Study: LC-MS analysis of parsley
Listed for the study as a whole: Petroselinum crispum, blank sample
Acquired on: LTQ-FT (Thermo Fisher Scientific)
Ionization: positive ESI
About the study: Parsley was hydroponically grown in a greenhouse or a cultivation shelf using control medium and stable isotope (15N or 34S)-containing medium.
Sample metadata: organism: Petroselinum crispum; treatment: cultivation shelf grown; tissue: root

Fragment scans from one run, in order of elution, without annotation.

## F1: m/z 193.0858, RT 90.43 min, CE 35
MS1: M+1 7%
++++ (50-100%)	164.9828 163.0849
+++ (15-50%)	135.1041
++ (4-15%)	107.0567
+ (0-4%)	148.0503 105.0606 137.0756 166.0339

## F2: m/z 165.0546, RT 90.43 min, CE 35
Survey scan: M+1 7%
++++ (50-100%)	106.8863 134.9137 136.9488 78.8704
++ (4-15%)	135.9910 121.9450 76.9354 108.9781 107.9778 146.9852 133.0103 149.9340 80.9460 66.9176 122.9596 104.9749
+ (0-4%)	165.0522 93.9557

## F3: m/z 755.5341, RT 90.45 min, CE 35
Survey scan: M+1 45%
++++ (50-100%)	737.4752
+++ (15-50%)	738.3279 572.0003 736.5578 567.6949 722.6286 497.5164 401.3320 492.5371 418.1654 739.7632 499.3383 697.2271 687.3511 708.3392
++ (4-15%)	389.7627 587.4699 725.5079

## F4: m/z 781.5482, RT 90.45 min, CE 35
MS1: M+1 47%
++++ (50-100%)	763.1375
+++ (15-50%)	749.4922 719.2953 721.3781 351.1708 567.5789 751.5919 595.8307 720.1928 681.3713 237.0836 603.1215 589.4280 695.8245 735.5104 266.2448 559.2630 402.1315

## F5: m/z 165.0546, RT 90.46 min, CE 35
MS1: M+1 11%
++++ (50-100%)	106.9129 134.9173 136.9471
++ (4-15%)	135.9998 122.0153 76.9518 147.1000 107.9935 80.9634 109.0392 66.9492 150.0186 132.9980 90.9699 104.8771
+ (0-4%)	123.0947 93.9808 120.0803

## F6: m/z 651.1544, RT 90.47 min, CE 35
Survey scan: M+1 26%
++++ (50-100%)	271.1008 519.2172
++ (4-15%)	565.3098 632.6520 433.0795 633.5394
+ (0-4%)	475.1064 607.2807 561.0899 575.9736 604.2110 259.0183 605.2659 504.4965

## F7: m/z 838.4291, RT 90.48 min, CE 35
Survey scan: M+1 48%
++++ (50-100%)	709.3609 677.5349
+++ (15-50%)	763.5222 531.4836 691.5289
++ (4-15%)	820.3044 777.5356 806.6552 489.5128
+ (0-4%)	606.3589 499.4626 821.1065 796.5480 308.3315 802.6598 625.6913 649.6180 665.4116

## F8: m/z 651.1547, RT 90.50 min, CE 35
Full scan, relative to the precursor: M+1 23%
++++ (50-100%)	271.1481 519.1915
++ (4-15%)	565.2363 433.1350
+ (0-4%)	632.5153 475.1923 633.3236 561.2899 403.2960 607.1542 550.7719 591.6253 501.2056 552.3352 508.1487 392.3687 359.1638

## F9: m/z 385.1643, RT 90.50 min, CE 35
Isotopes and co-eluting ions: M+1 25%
++++ (50-100%)	233.1845
+++ (15-50%)	193.1083
++ (4-15%)	356.1728 355.1481 327.2401 165.0228 203.1930 367.2420 191.0500
+ (0-4%)	366.2760 325.3397 176.0306 323.0657 175.1119 353.1653 135.0267 218.2006 163.0269

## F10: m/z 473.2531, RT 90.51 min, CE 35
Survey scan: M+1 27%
++++ (50-100%)	403.3353 455.5165
+++ (15-50%)	329.1351 437.3552 420.4417 421.2403 454.6766
++ (4-15%)	213.0013 199.1295 419.2981 465.1888 361.3091 281.1283 391.3470 327.1733 217.0923 276.3150 399.3611

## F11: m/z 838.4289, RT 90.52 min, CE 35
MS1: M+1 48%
++++ (50-100%)	709.4058 677.4940
+++ (15-50%)	763.4724 531.3897 691.5663
++ (4-15%)	820.5621 806.4223 489.5157 777.7199
+ (0-4%)	690.9382 794.6592 819.5320 606.2343 565.3959 499.3409 517.3354 775.2186 796.6266

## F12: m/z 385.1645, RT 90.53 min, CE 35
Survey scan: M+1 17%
++++ (50-100%)	233.1126
+++ (15-50%)	193.1404
++ (4-15%)	356.2742 327.2605 355.2355 203.1776 165.0031 367.3261
+ (0-4%)	191.0405 163.0549 176.0197 175.0407 339.1420 342.7833 323.2057 325.2856 357.3471

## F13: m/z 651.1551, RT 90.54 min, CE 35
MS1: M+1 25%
++++ (50-100%)	271.0558 519.1525
++ (4-15%)	433.0884 632.4818 565.1393 633.3387
+ (0-4%)	501.2892 607.3806 475.3831 552.4153 623.4696 615.3187 604.7490 628.6414 227.1037

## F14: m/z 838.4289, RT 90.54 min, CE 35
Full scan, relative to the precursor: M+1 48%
++++ (50-100%)	709.3680 677.4967
+++ (15-50%)	710.4717 763.4303 531.4312 678.4487 691.4617
++ (4-15%)	532.4329 764.5808 692.4924 820.5433 821.6074 777.5883 794.4924 606.4187 695.4334 806.4737
+ (0-4%)	499.4810

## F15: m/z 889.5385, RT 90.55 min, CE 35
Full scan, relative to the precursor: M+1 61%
++++ (50-100%)	611.3289 551.3911
+++ (15-50%)	610.4783 861.6506
++ (4-15%)	550.4583
+ (0-4%)	583.3699 609.4788 856.7348 871.5253 611.9731 549.4555 579.4914 538.4425

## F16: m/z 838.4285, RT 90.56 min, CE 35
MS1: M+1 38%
++++ (50-100%)	709.3704 677.5344
+++ (15-50%)	763.4888 691.5745 531.3785
++ (4-15%)	820.5086 806.4780 794.5458
+ (0-4%)	819.8591 499.3130 777.4067 489.4488 606.4515 735.3007 695.2605 796.5845 821.5503 788.4731

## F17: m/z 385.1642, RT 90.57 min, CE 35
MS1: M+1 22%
++++ (50-100%)	233.1602
+++ (15-50%)	193.0682
++ (4-15%)	356.1283 327.2076 355.1803 367.3150 202.9995 366.3354 191.0556 175.9541 325.2820
+ (0-4%)	164.9953 323.1336 265.1850 175.0597 218.1756 117.9365 321.2656

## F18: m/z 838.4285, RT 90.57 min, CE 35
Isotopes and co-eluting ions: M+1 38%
++++ (50-100%)	709.3859 677.4970
+++ (15-50%)	710.4140 531.4012 763.4557 678.5375 691.4351
++ (4-15%)	692.4360 764.6419 820.4790 532.4757 821.4556 794.4214
+ (0-4%)	806.3671 777.6175 695.4965 606.4066 795.5960

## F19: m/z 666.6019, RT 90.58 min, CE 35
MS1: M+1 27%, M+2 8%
++++ (50-100%)	648.2484
+++ (15-50%)	413.4534 634.2709 575.0737 649.2581 638.3276
++ (4-15%)	437.7545 464.2382 607.6920 211.0630 203.0300 277.9666 578.3443 568.2869 479.5396 579.9346 611.5363 521.3214

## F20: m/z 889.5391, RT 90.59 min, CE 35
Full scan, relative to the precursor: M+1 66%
++++ (50-100%)	611.3744
+++ (15-50%)	551.4441 610.5914 861.7674
++ (4-15%)	550.5606
+ (0-4%)	583.3826 609.4033 579.3641 861.0747 856.6804 871.7144 829.7305

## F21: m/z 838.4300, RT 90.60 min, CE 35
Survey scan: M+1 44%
++++ (50-100%)	709.4200 677.4754
+++ (15-50%)	710.4698 763.4990 531.4217 691.3881 678.5308
++ (4-15%)	692.5259 532.4960 764.5572 820.4564 821.5082 777.5963
+ (0-4%)	795.3864 606.3685 489.5776 806.3511 794.3694

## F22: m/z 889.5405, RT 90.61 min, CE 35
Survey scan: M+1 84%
++++ (50-100%)	611.3200 551.3931
+++ (15-50%)	861.7574 610.5004
++ (4-15%)	550.3309 860.6725
+ (0-4%)	609.5936 871.6392 583.2435

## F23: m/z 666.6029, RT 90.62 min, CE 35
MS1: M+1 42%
++++ (50-100%)	648.3892
+++ (15-50%)	630.8552 528.0370 634.7211 322.3375 505.9401
++ (4-15%)	545.7315 301.1239 396.7163 349.1738 649.4310 450.6649 590.6986 608.9916 623.5093 485.3881 486.1050 371.9185

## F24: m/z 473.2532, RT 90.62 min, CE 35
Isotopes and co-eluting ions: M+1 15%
++++ (50-100%)	454.9992 403.3543 437.4075 421.1723
+++ (15-50%)	329.1678 221.2580 301.0234 427.1806 419.3678 345.2029 389.2161 391.2701
++ (4-15%)	315.3526 399.3115 438.2386 446.2560 174.8932 217.9092

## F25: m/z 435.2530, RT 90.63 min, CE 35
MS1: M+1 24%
++++ (50-100%)	417.3322
+++ (15-50%)	405.3375 337.1570 267.0568 316.2365 307.2022 281.1910 323.2983 416.6797 377.3844 265.1154 407.3982 379.2531 295.0825 406.3815 283.2190
++ (4-15%)	275.0402 289.1473

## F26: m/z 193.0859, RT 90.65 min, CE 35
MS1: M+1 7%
++++ (50-100%)	164.9695 163.0134
+++ (15-50%)	135.0801
++ (4-15%)	107.0145
+ (0-4%)	148.0932 133.0854 104.9356 137.0520

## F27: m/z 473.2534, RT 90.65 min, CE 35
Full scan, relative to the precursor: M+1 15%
++++ (50-100%)	455.4869 403.2758 437.3504 454.4318 329.3232
+++ (15-50%)	421.2674 377.8801 413.3304
++ (4-15%)	439.3563 313.2613 173.2062 364.3604 182.9514 238.1077 326.3749 444.2026 445.2044 283.2189

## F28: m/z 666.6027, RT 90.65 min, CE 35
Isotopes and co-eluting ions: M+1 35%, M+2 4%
++++ (50-100%)	648.4965
+++ (15-50%)	500.1140 615.6104 637.7332 389.2944 439.2197 579.5546
++ (4-15%)	585.3726 604.6562 658.2200 595.8969 532.5440 465.1949 455.3615 409.4467 619.7470 236.9399 320.2260

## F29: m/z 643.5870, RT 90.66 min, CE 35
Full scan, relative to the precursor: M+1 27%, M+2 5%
++++ (50-100%)	625.3986
+++ (15-50%)	611.8459 626.4537 483.0026 543.3723 528.5906
++ (4-15%)	426.7147 620.2012 559.0842 583.2943 600.1017 554.9451 381.3340 607.1779 566.7867 598.5264 208.0815 544.5239

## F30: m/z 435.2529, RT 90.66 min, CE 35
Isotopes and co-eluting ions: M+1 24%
++++ (50-100%)	417.2774 337.2609 316.2858
+++ (15-50%)	405.4653 407.2752 379.3925 267.1906 309.2785 406.3814 293.1772 323.2982 295.2444 377.4421 281.2543 321.2079 279.2350 319.1627 349.3894

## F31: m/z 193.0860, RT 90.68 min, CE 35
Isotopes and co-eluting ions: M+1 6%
++++ (50-100%)	164.9491 163.0030
+++ (15-50%)	135.0189
++ (4-15%)	106.9383
+ (0-4%)	148.0749 133.1010 105.0432

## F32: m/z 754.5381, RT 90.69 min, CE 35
++++ (50-100%)	736.1862 722.6780
+++ (15-50%)	737.7412 681.0080 737.0620 744.8114 431.1889 694.6153 636.6672 697.7964 415.4183 472.2756 656.9472 708.4216 735.3618 270.3024 539.9580 678.0690

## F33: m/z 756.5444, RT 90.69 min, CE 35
++++ (50-100%)	738.0178 706.7404 733.2860 682.5721
+++ (15-50%)	585.9567 734.4713 738.6468 499.4877 502.4645 575.6069 723.9769 583.5204 671.9043 382.1607 628.6613 389.4119 427.3856 251.2787

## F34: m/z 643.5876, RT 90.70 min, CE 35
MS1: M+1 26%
++++ (50-100%)	625.4877
+++ (15-50%)	517.4698 570.1677 342.9911 585.7394 596.6077
++ (4-15%)	634.5977 226.7413 451.1830 483.7165 494.9619 408.8521 386.2925 347.3457 527.4157 574.2784 590.5930 458.9694

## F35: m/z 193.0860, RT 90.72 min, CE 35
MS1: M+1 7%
++++ (50-100%)	164.9557 163.0047
+++ (15-50%)	135.0373
++ (4-15%)	107.0057
+ (0-4%)	148.0758 133.0888 104.9881 137.0434

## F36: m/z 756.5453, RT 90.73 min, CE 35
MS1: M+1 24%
++++ (50-100%)	738.3482 711.9918 497.2199 710.0267
+++ (15-50%)	722.4311 738.9987 275.0842 520.1802 637.4219 416.0225 693.5696 701.7072 596.4623 502.8488 517.3745 629.0035 614.6045 681.7145

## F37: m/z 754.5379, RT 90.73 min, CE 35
++++ (50-100%)	736.2957
+++ (15-50%)	727.2568 494.9035 274.0637 708.1758 474.5768 712.6345
++ (4-15%)	670.1623 607.4333 657.1368 309.6837 347.3564 679.8972 455.2596 692.8464 344.2889 621.5586 739.5760

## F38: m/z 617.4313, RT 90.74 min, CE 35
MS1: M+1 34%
++++ (50-100%)	288.3345 423.4218 599.4163 409.2703
+++ (15-50%)	575.6365 461.4944 388.3431 421.4819
++ (4-15%)	600.2532 600.9413 465.5422 582.4465 554.6014 349.3791 585.6437 544.4731 570.8060 326.1865

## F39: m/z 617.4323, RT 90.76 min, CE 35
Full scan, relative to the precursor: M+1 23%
++++ (50-100%)	288.2815 423.4268
+++ (15-50%)	599.4333 409.3866 461.3637 600.5892
++ (4-15%)	575.5901 421.5130 388.3673 349.2878 582.5827 544.4565 585.6202 540.6384 573.6520 213.1451 444.4918 379.3752

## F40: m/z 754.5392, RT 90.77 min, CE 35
++++ (50-100%)	736.3549
+++ (15-50%)	735.5291 607.4689 710.4559 693.8160 538.7024 583.5214 722.0870 234.2104 540.9878
++ (4-15%)	562.4500 692.4673 424.0113 682.6508 290.0852 240.2687 525.9046 724.4625

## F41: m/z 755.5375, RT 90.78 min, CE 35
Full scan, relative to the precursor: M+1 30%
++++ (50-100%)	738.5676 746.9406
+++ (15-50%)	737.1424 727.2669 499.2454 604.8592 609.6177 684.5799 719.7481 678.3134
++ (4-15%)	666.7642 709.7546 695.6030 712.3895 497.7111 426.1768 410.4243 330.7647

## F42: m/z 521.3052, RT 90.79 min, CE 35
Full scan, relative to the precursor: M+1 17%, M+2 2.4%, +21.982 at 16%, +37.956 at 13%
++++ (50-100%)	503.5499 502.9355
+++ (15-50%)	297.8079 502.3348 390.9520 506.9541 485.5047 505.3028 202.1162 461.3771 514.9197 477.7023 275.0815 380.2317 501.5607 406.3318 161.1341
++ (4-15%)	283.2746

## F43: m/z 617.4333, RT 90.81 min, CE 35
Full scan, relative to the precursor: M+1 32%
++++ (50-100%)	288.3178 423.3753
+++ (15-50%)	599.4222 409.3040
++ (4-15%)	600.5755 421.2606 585.5921 465.3344 575.6749 582.5662 540.4933 297.2917 573.5969 487.5834 500.6102 544.5522 460.7770 388.4063

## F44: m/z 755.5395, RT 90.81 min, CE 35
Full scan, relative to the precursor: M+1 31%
++++ (50-100%)	737.5318
+++ (15-50%)	499.3834 709.0201 289.0860 607.5232 736.4881 415.3682 520.5409 712.9642
++ (4-15%)	323.3589 715.0139 379.8470 656.2017 719.3759 726.3988 583.2352 522.5561 507.5566

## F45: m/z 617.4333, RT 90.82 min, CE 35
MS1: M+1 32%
++++ (50-100%)	288.2292 423.4183
+++ (15-50%)	424.4349 600.5097 599.5446 289.2231 461.4438 575.5345
++ (4-15%)	421.4637 582.3663 409.2531 585.4412 453.4528 544.5836 601.5551 462.3671 479.3582 460.3724

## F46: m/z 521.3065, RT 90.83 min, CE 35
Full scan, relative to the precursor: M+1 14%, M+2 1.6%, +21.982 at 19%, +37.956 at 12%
++++ (50-100%)	503.3603
+++ (15-50%)	504.4033 475.4251 293.3281 378.3585 288.2714 229.1852 359.0447
++ (4-15%)	335.3375 461.1085 421.3742 457.3532 493.2075 471.4068 485.5887 380.7499 390.4369 436.3262

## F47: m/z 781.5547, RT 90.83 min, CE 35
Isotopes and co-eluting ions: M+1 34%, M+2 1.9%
++++ (50-100%)	763.5148 675.8777 762.9036
+++ (15-50%)	680.6709 757.7734 683.4969 735.4244 503.7546 654.6228 721.3093 737.4774 772.8217 726.6666 506.7992 682.4225 597.3964 667.1673 422.3193

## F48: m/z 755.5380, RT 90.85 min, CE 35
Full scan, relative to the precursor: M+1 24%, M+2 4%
++++ (50-100%)	736.5527 737.4116
+++ (15-50%)	626.8267 608.5728 709.1014 423.2224
++ (4-15%)	738.0998 609.4910 474.3477 386.2989 318.9243 487.0023 693.6496 545.0864 556.9962 593.9465 615.7066 658.3569

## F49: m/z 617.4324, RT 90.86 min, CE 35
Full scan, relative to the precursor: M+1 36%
++++ (50-100%)	288.2139 423.3926
+++ (15-50%)	424.4282 600.5957 599.5408 289.3180 461.4513
++ (4-15%)	575.6573 573.5560 479.4971 582.5881 462.4489 585.5323 466.5143 601.5709 283.3026 540.4474 326.3207

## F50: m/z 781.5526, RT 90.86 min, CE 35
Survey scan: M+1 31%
++++ (50-100%)	763.5613
+++ (15-50%)	762.5764 341.3246 481.4614 764.9660 735.1705
++ (4-15%)	750.0659 395.4330 397.2006 526.5656 537.3274 478.3187 685.6348 680.1765 652.6006 717.5226 764.2549 501.3235

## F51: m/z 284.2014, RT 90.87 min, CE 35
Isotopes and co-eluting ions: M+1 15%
++++ (50-100%)	256.2200
+++ (15-50%)	266.2068
++ (4-15%)	157.0968 248.2061 184.0441 186.1352 242.2909 185.0557 156.0157 200.1292 130.0264 199.1611
+ (0-4%)	172.1514 254.2681 158.1134 198.1873 168.1258 182.0527

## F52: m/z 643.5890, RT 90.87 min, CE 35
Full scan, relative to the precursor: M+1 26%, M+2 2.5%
++++ (50-100%)	625.1863
+++ (15-50%)	581.0112 626.2556
++ (4-15%)	327.2643 506.4836 521.2864 586.2747 439.5176 536.8063 401.3816 585.2703 576.4640 425.5055 611.1942 246.2298 358.0805 565.0594 606.9435

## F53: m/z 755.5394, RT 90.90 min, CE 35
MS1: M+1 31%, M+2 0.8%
++++ (50-100%)	736.3222
+++ (15-50%)	737.2834
++ (4-15%)	505.3666 607.2542 405.2645 708.8986 709.6035 656.6343 608.2068 534.4976 723.3606 223.2434 291.1677 492.3648 626.3351 692.8023 625.5966 728.3967

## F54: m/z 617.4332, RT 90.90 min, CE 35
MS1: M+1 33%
++++ (50-100%)	288.2354 423.4481
+++ (15-50%)	599.6516 600.5681 424.4387 289.2819 421.4884 461.4550
++ (4-15%)	575.5793 348.9308 388.4152 582.5438 544.4748 479.4286 574.5460 601.5314 465.4584 462.4250

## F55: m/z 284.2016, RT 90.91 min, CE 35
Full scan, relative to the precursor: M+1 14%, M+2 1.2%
++++ (50-100%)	256.1981
+++ (15-50%)	266.0748
++ (4-15%)	157.0227 248.2537 184.0325 186.1154 185.0592 156.0773 242.1559 200.0873 130.0776
+ (0-4%)	284.2009 199.1283 170.1117 172.0867 254.2216 198.2095 182.1235

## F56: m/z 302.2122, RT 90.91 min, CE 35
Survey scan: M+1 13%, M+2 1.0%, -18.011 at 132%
++++ (50-100%)	284.1646
++ (4-15%)	155.0648 242.1818 258.2590 260.2640 186.1429 259.1802 141.0258 267.3187 169.0243 117.0236 204.1625 182.2184
+ (0-4%)	145.0688 154.0461 172.0932 130.9641 129.0352

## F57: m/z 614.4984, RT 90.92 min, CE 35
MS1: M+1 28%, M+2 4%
++++ (50-100%)	586.6511
+++ (15-50%)	596.5995 597.4504 284.2081
++ (4-15%)	572.6711 587.8048 573.4455 568.3464 578.3466 555.5676 595.8328 553.3934 183.0816 605.1711
+ (0-4%)	502.5756 328.9940 266.8034 524.1165

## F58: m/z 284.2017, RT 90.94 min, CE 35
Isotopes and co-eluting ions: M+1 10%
++++ (50-100%)	256.1911
++ (4-15%)	266.2331 156.9948 184.0125 186.0405 185.0487 248.2574 242.1848 200.0739 156.0365
+ (0-4%)	199.1146 172.1351 130.0618 168.1147 254.1714 182.1651 144.0592 158.1535

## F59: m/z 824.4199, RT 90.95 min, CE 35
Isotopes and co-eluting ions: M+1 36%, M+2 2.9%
++++ (50-100%)	806.4956 646.4633 749.5040 574.5088
+++ (15-50%)	731.4327 628.5484 703.5430 463.3683 499.4361 805.8146 517.4929 445.3268 672.4801 592.5829 610.5822 796.4982 721.5486 678.3743

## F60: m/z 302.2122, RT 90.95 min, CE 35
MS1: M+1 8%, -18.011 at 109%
++++ (50-100%)	284.1865
++ (4-15%)	155.0219 242.2265 260.2578 140.9634 186.0700 256.2128 258.2443 267.2946 182.0688 169.0926 259.1839 129.0014 204.1342 183.1011 116.9588
+ (0-4%)	158.0802 154.0146
